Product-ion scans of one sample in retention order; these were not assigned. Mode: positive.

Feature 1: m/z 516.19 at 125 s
65.0047 (2)
65.0078 (16)
124.9044 (2)
137.0596 (51)
149.0601 (4)
151.0754 (4)
163.0754 (4)
175.0190 (3)
175.0758 (3)
189.0907 (11)
193.0286 (3)
201.0914 (12)
213.2020 (2)
219.1022 (5)
293.1181 (2)
313.9839 (3)
337.0592 (2)
341.0574 (3)
354.0681 (4)
355.1152 (2)
360.0796 (2)
516.1916 (100)

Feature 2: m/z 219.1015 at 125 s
129.0700 (13)
131.0494 (2)
131.0856 (28)
137.0596 (3)
141.0698 (17)
144.0568 (2)
145.0644 (2)
157.0648 (18)
158.0728 (7)
159.0805 (31)
160.0514 (3)
160.0840 (2)
161.0963 (4)
163.0752 (2)
169.0647 (13)
170.0724 (6)
174.0675 (48)
175.0750 (10)
186.0678 (12)
187.0739 (2)
188.0826 (3)
189.0910 (100)
190.0948 (8)
191.0695 (2)
191.1067 (7)
201.0910 (37)
202.0941 (3)
219.1015 (44)

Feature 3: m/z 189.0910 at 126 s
79.0218 (1)
128.0620 (3)
129.0700 (24)
130.0733 (1)
131.0855 (4)
133.1013 (1)
143.0857 (1)
144.9472 (2)
145.0649 (1)
146.0728 (1)
157.0649 (20)
158.0728 (5)
161.0597 (1)
161.0960 (4)
173.0593 (2)
174.0676 (45)
175.0710 (2)
189.0910 (100)

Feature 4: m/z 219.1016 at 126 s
129.0700 (17)
131.0493 (3)
131.0856 (31)
132.0889 (6)
137.0596 (3)
141.0699 (19)
142.0732 (3)
157.0648 (20)
158.0725 (9)
159.0805 (28)
160.0519 (3)
160.0838 (7)
161.0964 (4)
169.0645 (14)
170.0717 (7)
171.0798 (4)
174.0675 (52)
175.0737 (17)
186.0676 (14)
187.0717 (4)
188.0831 (3)
189.0910 (100)
190.0943 (25)
191.1079 (5)
201.0910 (40)
202.0943 (11)
203.1072 (4)
219.1015 (37)

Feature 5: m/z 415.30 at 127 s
64.0514 (1)
69.0704 (2)
96.0812 (3)
113.1076 (3)
114.0916 (100)
115.0757 (2)
115.0949 (11)
132.1019 (4)
169.1335 (3)
209.1650 (3)
227.1753 (5)
228.1593 (24)
229.1627 (6)
245.1858 (7)
246.1890 (2)
340.2599 (2)
341.2416 (5)
342.2463 (2)
358.2696 (2)

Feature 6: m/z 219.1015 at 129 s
129.0701 (18)
130.0731 (3)
131.0492 (3)
131.0856 (31)
132.0889 (6)
137.0598 (3)
141.0699 (19)
142.0732 (4)
157.0649 (20)
158.0723 (9)
159.0806 (31)
160.0523 (3)
160.0838 (7)
161.0965 (4)
169.0647 (16)
170.0714 (8)
171.0797 (3)
174.0676 (55)
175.0734 (19)
186.0676 (13)
187.0715 (4)
188.0832 (4)
189.0910 (100)
190.0944 (28)
191.1078 (5)
201.0910 (42)
202.0944 (13)
219.1016 (38)

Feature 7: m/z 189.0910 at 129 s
128.0622 (2)
129.0701 (21)
130.0725 (1)
131.0856 (4)
133.1013 (1)
143.0853 (1)
144.9473 (1)
146.0727 (1)
157.0649 (17)
158.0728 (5)
161.0598 (1)
161.0962 (4)
171.0806 (1)
173.0594 (1)
174.0676 (42)
175.0712 (3)
189.0911 (100)

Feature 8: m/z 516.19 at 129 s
72.9720 (3)
137.0598 (36)
173.0544 (4)
216.0088 (3)
219.1018 (8)
236.9759 (4)
271.0975 (4)
354.0674 (6)
372.0800 (4)
421.7688 (4)
516.1922 (100)

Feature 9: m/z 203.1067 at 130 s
79.0548 (1)
84.9602 (1)
115.0544 (2)
128.0623 (10)
129.0694 (2)
137.0598 (3)
141.0700 (1)
142.0734 (2)
143.0494 (5)
143.0856 (35)
144.0890 (2)
145.1012 (1)
153.0701 (2)
160.0518 (3)
161.0598 (7)
162.0676 (16)
163.0712 (1)
170.0686 (1)
171.0805 (59)
172.0844 (5)
174.0677 (15)
175.0755 (37)
175.1113 (1)
176.0791 (2)
187.0709 (2)
188.0835 (14)
189.0859 (1)
203.1068 (100)

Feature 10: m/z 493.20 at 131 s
73.0290 (9)
137.0599 (36)
175.0754 (10)
187.0755 (11)
189.0907 (26)
219.0821 (10)
219.1007 (55)
231.0800 (8)
247.0762 (24)
248.0782 (9)
261.0911 (8)
263.1064 (65)
264.1104 (11)
269.0802 (9)
278.0941 (7)
279.1014 (100)
280.1062 (29)
284.1042 (12)
291.1009 (51)
292.1057 (32)
293.1120 (16)
309.1118 (30)
310.1180 (7)
311.1279 (37)
312.1317 (20)
323.1267 (10)
324.1345 (8)
341.1398 (27)

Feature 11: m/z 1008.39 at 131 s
137.0597 (15)
151.0754 (1)
189.0911 (3)
201.0912 (1)
219.1021 (6)
325.1424 (4)
515.1889 (100)
516.1923 (40)
517.1951 (1)

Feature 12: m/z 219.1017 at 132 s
129.0700 (15)
131.0491 (1)
131.0856 (25)
132.0888 (1)
137.0594 (2)
141.0698 (15)
144.0569 (1)
145.0654 (1)
157.0650 (19)
158.0723 (6)
159.0805 (27)
160.0515 (3)
169.0648 (14)
170.0719 (5)
174.0676 (47)
175.0756 (10)
186.0674 (12)
187.0747 (1)
188.0831 (4)
189.0910 (100)
190.0947 (6)
191.1068 (6)
201.0910 (40)
202.0939 (3)
219.1015 (41)

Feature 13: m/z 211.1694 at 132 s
55.0549 (7)
67.0547 (8)
69.0340 (7)
69.0705 (14)
71.0498 (5)
81.0704 (14)
83.0495 (13)
83.0861 (8)
85.0652 (8)
93.0703 (7)
95.0859 (35)
99.0808 (7)
107.0859 (20)
109.0649 (15)
109.1015 (100)
119.0857 (20)
121.1015 (9)
123.0806 (15)
123.1169 (12)
133.1013 (20)
135.1168 (70)
137.0963 (18)
149.1326 (6)
151.1119 (11)
151.1482 (15)
175.1476 (16)
187.9163 (6)
193.1591 (12)

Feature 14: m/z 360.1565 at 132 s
137.0597 (51)
153.0550 (23)
175.0753 (59)
187.0755 (46)
188.0824 (14)
233.0957 (16)
241.0861 (15)
247.0744 (22)
251.1073 (12)
261.0907 (52)
263.1057 (21)
269.0807 (52)
270.0876 (12)
271.0966 (13)
275.1057 (13)
277.0857 (16)
278.0923 (12)
279.1015 (66)
284.1041 (60)
291.1015 (31)
292.1068 (13)
293.1166 (59)
299.1279 (15)
307.1324 (17)
309.1119 (24)
311.1273 (100)
327.1221 (14)
341.1388 (15)

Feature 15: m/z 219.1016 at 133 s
129.0700 (18)
131.0493 (3)
131.0856 (31)
132.0890 (6)
137.0598 (3)
141.0699 (20)
142.0730 (4)
144.0572 (3)
157.0648 (21)
158.0724 (10)
159.0805 (29)
160.0521 (3)
160.0837 (7)
161.0965 (4)
163.0755 (2)
169.0647 (15)
170.0717 (8)
174.0676 (57)
175.0728 (16)
186.0675 (14)
187.0720 (4)
188.0834 (4)
189.0910 (100)
190.0943 (26)
191.1078 (6)
201.0910 (41)
202.0944 (11)
219.1015 (39)

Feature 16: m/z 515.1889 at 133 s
63.9131 (100)
63.9160 (14)
114.0915 (8)
206.2034 (6)
273.8920 (6)
383.1503 (7)
403.2041 (7)
491.6840 (7)
515.1864 (55)

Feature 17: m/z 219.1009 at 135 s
61.0112 (2)
129.0701 (14)
131.0490 (2)
131.0856 (26)
134.9562 (5)
137.0593 (2)
141.0701 (15)
144.0569 (2)
150.9510 (1)
157.0107 (7)
157.0649 (19)
158.0730 (9)
159.0067 (10)
159.0804 (28)
160.0520 (2)
161.0953 (4)
169.0645 (15)
170.0717 (7)
174.0675 (50)
175.0755 (13)
186.0674 (11)
188.0828 (2)
189.0910 (100)
190.0945 (7)
191.1060 (7)
192.9625 (2)
201.0909 (45)
219.1003 (62)

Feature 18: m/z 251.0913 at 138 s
55.0550 (5)
69.0341 (100)
70.0374 (2)
71.0133 (5)
71.0497 (7)
79.0548 (11)
83.0496 (38)
85.0289 (18)
95.0494 (1)
105.0338 (73)
106.0376 (3)
111.0443 (16)
123.0442 (22)
129.0547 (10)

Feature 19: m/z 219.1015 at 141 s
61.0112 (4)
91.0546 (2)
129.0702 (12)
131.0856 (32)
134.9563 (9)
137.0598 (3)
141.0700 (18)
150.9510 (7)
152.9666 (3)
157.0111 (8)
157.0648 (19)
158.0733 (6)
159.0067 (12)
159.0805 (27)
161.0962 (4)
163.0754 (3)
169.0646 (13)
170.0723 (5)
174.0676 (46)
175.0752 (12)
186.0675 (10)
189.0910 (100)
190.0502 (3)
190.0947 (7)
191.1065 (5)
192.9623 (8)
201.0910 (43)
219.1016 (43)

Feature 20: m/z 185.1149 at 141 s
53.9395 (4)
79.0219 (4)
79.0946 (3)
93.0703 (3)
114.9561 (4)
116.9715 (5)
117.9800 (16)
133.8238 (3)
134.9200 (3)
161.9082 (5)
185.1148 (100)

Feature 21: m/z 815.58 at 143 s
63.7411 (6)
63.7447 (4)
63.7474 (2)
96.7676 (2)
815.5805 (100)

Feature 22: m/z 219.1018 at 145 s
129.0700 (14)
131.0493 (3)
131.0856 (30)
134.9561 (4)
137.0597 (3)
141.0698 (17)
150.9510 (2)
157.0114 (2)
157.0647 (20)
158.0727 (7)
159.0066 (3)
159.0804 (30)
160.0518 (4)
161.0960 (3)
163.0751 (2)
169.0646 (14)
170.0724 (6)
173.0962 (3)
174.0675 (47)
175.0753 (10)
186.0676 (10)
188.0831 (3)
189.0910 (100)
190.0943 (7)
191.1061 (6)
201.0909 (39)
202.0942 (3)
219.1014 (40)

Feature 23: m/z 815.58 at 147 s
166.8537 (1)
183.0119 (1)
245.2146 (1)
262.2008 (1)
498.5789 (1)
815.5808 (100)

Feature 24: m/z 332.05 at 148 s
63.9920 (1)
253.0123 (3)
271.0234 (17)
272.0269 (5)
283.9950 (2)
299.0183 (100)
300.0219 (34)
300.9969 (2)
301.0261 (2)
316.0210 (52)
317.0244 (18)
318.0266 (1)
332.0478 (19)

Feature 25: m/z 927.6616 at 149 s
927.6612 (100)

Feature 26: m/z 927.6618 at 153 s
927.6606 (100)

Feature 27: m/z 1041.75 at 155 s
1040.2898 (1)
1040.7455 (86)
1041.7478 (100)

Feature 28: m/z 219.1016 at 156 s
61.0112 (3)
129.0699 (13)
131.0855 (28)
134.9560 (4)
137.0594 (3)
141.0698 (17)
150.9508 (4)
157.0108 (6)
157.0647 (16)
158.0726 (8)
159.0067 (9)
159.0804 (27)
160.0518 (4)
161.0957 (3)
169.0646 (14)
170.0723 (5)
174.0674 (44)
175.0751 (12)
186.0674 (13)
188.0830 (3)
189.0909 (100)
190.0938 (6)
191.1066 (6)
191.1425 (4)
192.9621 (5)
201.0908 (37)
202.0939 (3)
219.1013 (41)

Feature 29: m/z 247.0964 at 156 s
128.0618 (1)
129.0698 (1)
131.0856 (2)
141.0698 (15)
143.0855 (4)
157.0647 (1)
158.0725 (4)
159.0801 (2)
169.0646 (17)
170.0724 (7)
171.0802 (3)
173.0961 (1)
174.0674 (4)
175.0752 (2)
186.0674 (20)
186.9271 (2)
187.0712 (2)
188.0830 (4)
189.0908 (5)
199.0752 (2)
201.0908 (100)
202.0941 (8)
219.0652 (1)
224.9272 (1)
247.0962 (30)

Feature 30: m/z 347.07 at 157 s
63.9993 (3)
114.0915 (7)
271.0187 (1)
285.0377 (2)
286.0424 (13)
287.0456 (4)
288.0202 (1)
300.0222 (2)
302.0373 (3)
303.0428 (1)
313.0330 (12)
314.0373 (100)
315.0410 (31)
316.0156 (14)
316.0469 (2)
317.0189 (3)
324.1385 (1)
330.0349 (11)
331.0399 (93)
332.0420 (27)
333.0456 (1)
347.0656 (23)

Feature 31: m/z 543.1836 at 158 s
63.9962 (13)
63.9997 (100)
114.0914 (69)
125.1502 (6)
137.0596 (38)
209.1644 (10)
416.2895 (7)
508.5903 (6)
543.1797 (10)

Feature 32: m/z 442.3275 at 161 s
69.0702 (3)
96.0811 (4)
113.1075 (4)
114.0914 (100)
115.0754 (2)
115.0948 (3)
132.1017 (4)
197.1647 (3)
209.1644 (6)
226.1904 (2)
227.1749 (9)
228.1590 (33)
229.1625 (3)
245.1854 (11)
322.2476 (2)
340.2586 (4)
341.2421 (10)
358.2694 (6)

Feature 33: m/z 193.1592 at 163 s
61.0113 (2)
71.0498 (22)
79.0550 (7)
81.0706 (7)
83.0496 (2)
88.9530 (2)
91.0547 (2)
93.0704 (6)
95.0861 (9)
105.0704 (37)
107.0860 (100)
107.9603 (4)
108.0894 (6)
109.1018 (2)
116.9297 (2)
119.0859 (15)
121.1016 (7)
123.0808 (5)
133.0648 (8)
133.1013 (15)
135.0446 (6)
135.1171 (19)
137.0966 (5)
147.1171 (2)
161.0599 (5)
175.1483 (25)
188.9251 (4)
193.1590 (19)

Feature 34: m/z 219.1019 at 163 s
61.0113 (9)
107.0857 (3)
129.0700 (14)
131.0856 (25)
134.9561 (18)
141.0699 (19)
150.9509 (15)
152.9673 (4)
157.0111 (16)
157.0648 (16)
158.0726 (7)
159.0068 (29)
159.0806 (34)
161.0959 (3)
163.0748 (3)
169.0652 (9)
174.0675 (46)
175.0749 (10)
178.9465 (3)
186.0677 (11)
188.0833 (3)
189.0909 (100)
190.0947 (8)
191.1071 (3)
192.9620 (21)
201.0909 (45)
213.9219 (3)
219.1015 (55)

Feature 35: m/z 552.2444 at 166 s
73.0289 (5)
114.0916 (3)
137.0596 (5)
151.0753 (2)
163.0745 (1)
175.0757 (2)
189.0906 (2)
201.0909 (42)
202.0949 (2)
219.1013 (21)
261.1118 (100)
262.1159 (5)

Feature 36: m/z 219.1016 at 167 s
61.0113 (4)
129.0698 (14)
131.0856 (29)
134.9563 (12)
137.0593 (4)
141.0699 (19)
150.9509 (9)
152.9671 (5)
157.0109 (12)
157.0647 (22)
158.0726 (8)
159.0064 (16)
159.0804 (32)
159.1162 (4)
161.0960 (4)
163.0755 (4)
169.0645 (15)
170.0721 (7)
174.0674 (50)
175.0750 (15)
186.0674 (12)
189.0910 (100)
190.0939 (10)
191.1067 (6)
192.9622 (10)
201.0910 (45)
202.0948 (4)
219.1012 (48)

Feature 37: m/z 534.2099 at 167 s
73.0288 (4)
103.1180 (4)
114.0914 (21)
137.0598 (10)
153.0177 (5)
168.9956 (5)
187.0755 (5)
231.0811 (7)
247.8415 (4)
248.9781 (4)
259.0750 (15)
263.1060 (23)
277.0852 (6)
291.1012 (100)
292.1050 (10)
293.1154 (34)
305.1174 (5)
307.1329 (5)
308.1041 (8)
309.1113 (19)
311.1285 (5)
323.1277 (98)
324.1299 (15)

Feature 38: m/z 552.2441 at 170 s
114.0916 (8)
137.0599 (5)
201.0905 (37)
219.1012 (26)
261.1117 (100)
278.7626 (4)

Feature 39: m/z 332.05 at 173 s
114.0913 (2)
253.0121 (3)
271.0232 (17)
272.0267 (5)
283.9936 (2)
299.0182 (100)
300.0218 (34)
300.9953 (3)
301.0261 (3)
316.0207 (51)
317.0240 (19)
318.0254 (1)
332.0476 (18)

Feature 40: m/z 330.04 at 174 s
253.0133 (2)
271.0233 (14)
283.9949 (1)
287.0190 (2)
299.0182 (100)
300.0269 (2)
300.9978 (2)
312.0270 (2)
315.0130 (30)
316.0208 (51)
330.0365 (23)

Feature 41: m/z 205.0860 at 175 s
84.9602 (10)
103.0545 (3)
115.0543 (12)
117.0700 (42)
118.0735 (2)
143.0490 (2)
145.0647 (100)
146.0680 (6)
155.0603 (20)
156.0634 (1)
161.0595 (6)
162.9734 (2)
173.0595 (58)
174.0628 (5)
180.9835 (2)
190.0622 (13)
205.0857 (7)

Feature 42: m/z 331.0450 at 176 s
254.0574 (2)
269.0805 (24)
270.0838 (6)
271.0225 (5)
271.0955 (4)
282.0521 (3)
287.0899 (2)
299.0182 (26)
300.0255 (1)
300.0622 (3)
301.0701 (3)
315.0118 (3)
315.0858 (100)
316.0209 (14)
316.0893 (25)
331.0442 (17)

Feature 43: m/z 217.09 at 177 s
61.0113 (15)
79.0215 (2)
83.0496 (1)
111.0442 (3)
138.9998 (9)
155.0699 (5)
156.0566 (14)
157.0108 (100)
158.0134 (1)
159.1169 (2)
173.0806 (1)
174.9852 (4)
184.0515 (1)
199.0039 (1)
202.0624 (9)

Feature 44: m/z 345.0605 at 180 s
114.0917 (3)
229.0484 (2)
285.0390 (17)
286.0432 (6)
301.0336 (2)
302.0399 (2)
312.0259 (3)
313.0336 (100)
314.0375 (41)
315.0117 (17)
315.0426 (3)
316.0155 (4)
329.0290 (5)
330.0363 (97)
331.0396 (34)
332.0431 (2)
345.0598 (62)

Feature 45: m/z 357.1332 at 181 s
55.0185 (13)
131.0491 (10)
137.0597 (100)
153.0177 (10)
161.0597 (22)
162.0672 (14)
165.0545 (36)
184.1694 (10)
203.0696 (11)
215.0702 (10)
219.0803 (21)
247.0757 (36)
249.0909 (9)
257.0599 (12)
261.0905 (39)
264.0777 (15)
265.0845 (11)
274.0611 (15)
275.0699 (21)
277.0854 (25)
278.0932 (12)
279.1010 (33)
289.0858 (32)
290.0919 (11)
294.0882 (12)
306.0885 (17)
307.0953 (38)
321.1132 (18)

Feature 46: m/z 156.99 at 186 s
53.9397 (6)
60.9871 (2)
61.0112 (6)
63.0027 (2)
72.9375 (4)
73.9380 (2)
74.9380 (22)
78.9974 (18)
88.9528 (2)
90.9481 (2)
92.9484 (7)
97.0078 (32)
105.9552 (1)
106.9921 (89)
110.0715 (4)
112.9762 (1)
113.9636 (3)
114.9671 (3)
115.9641 (72)
116.0052 (6)
125.0024 (100)
126.9553 (9)
130.0079 (2)
133.9501 (4)
133.9744 (14)
144.9659 (3)
148.0182 (1)
151.9601 (2)

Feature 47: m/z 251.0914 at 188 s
55.0549 (5)
69.0340 (100)
70.0374 (2)
71.0132 (4)
71.0496 (7)
79.0546 (9)
83.0495 (37)
85.0287 (16)
87.0443 (2)
95.0496 (2)
105.0337 (66)
106.0372 (3)
111.0441 (15)
123.0440 (24)
129.0544 (7)

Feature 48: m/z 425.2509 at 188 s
70.9366 (3)
96.0366 (4)
114.0915 (17)
159.0415 (6)
208.8168 (3)
212.8237 (4)
422.6851 (4)
425.2493 (100)

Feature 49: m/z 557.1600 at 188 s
56.0166 (5)
90.0244 (6)
105.0333 (7)
131.0360 (5)
224.8869 (6)
231.0623 (10)
291.0839 (30)
349.0888 (74)
350.0943 (7)
377.0872 (6)
389.1217 (7)
435.1251 (32)
557.1630 (100)

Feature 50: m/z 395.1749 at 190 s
57.0706 (2)
96.0808 (3)
98.0967 (100)
99.0997 (2)
147.0440 (1)
182.1537 (15)
293.1053 (1)
311.1168 (46)
312.1189 (3)
395.1708 (1)

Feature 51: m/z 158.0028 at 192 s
55.9350 (21)
60.9868 (2)
63.0028 (2)
72.9375 (4)
73.9453 (2)
74.9379 (4)
76.9335 (2)
78.9974 (19)
88.9688 (3)
89.9402 (2)
90.9480 (5)
97.0078 (32)
106.9921 (99)
107.9506 (4)
114.9715 (3)
115.9641 (10)
116.0051 (2)
117.9347 (2)
117.9595 (5)
125.0025 (100)
125.9610 (2)
128.9507 (26)
130.0076 (2)
135.9452 (13)
146.9611 (7)
148.0179 (2)
153.9556 (4)
158.0024 (2)

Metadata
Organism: Euphorbiaceae
Mass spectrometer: Q-Exactive Plus
Preparation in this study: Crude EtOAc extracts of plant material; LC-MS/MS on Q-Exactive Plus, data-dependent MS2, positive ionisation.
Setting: New Caledonia
Material: plant crude extract
Extract: ethyl acetate
Method: Q-Exactive Plus, ddMS2, positive mode
Dataset: New Caledonian Euphorbiaceae part2
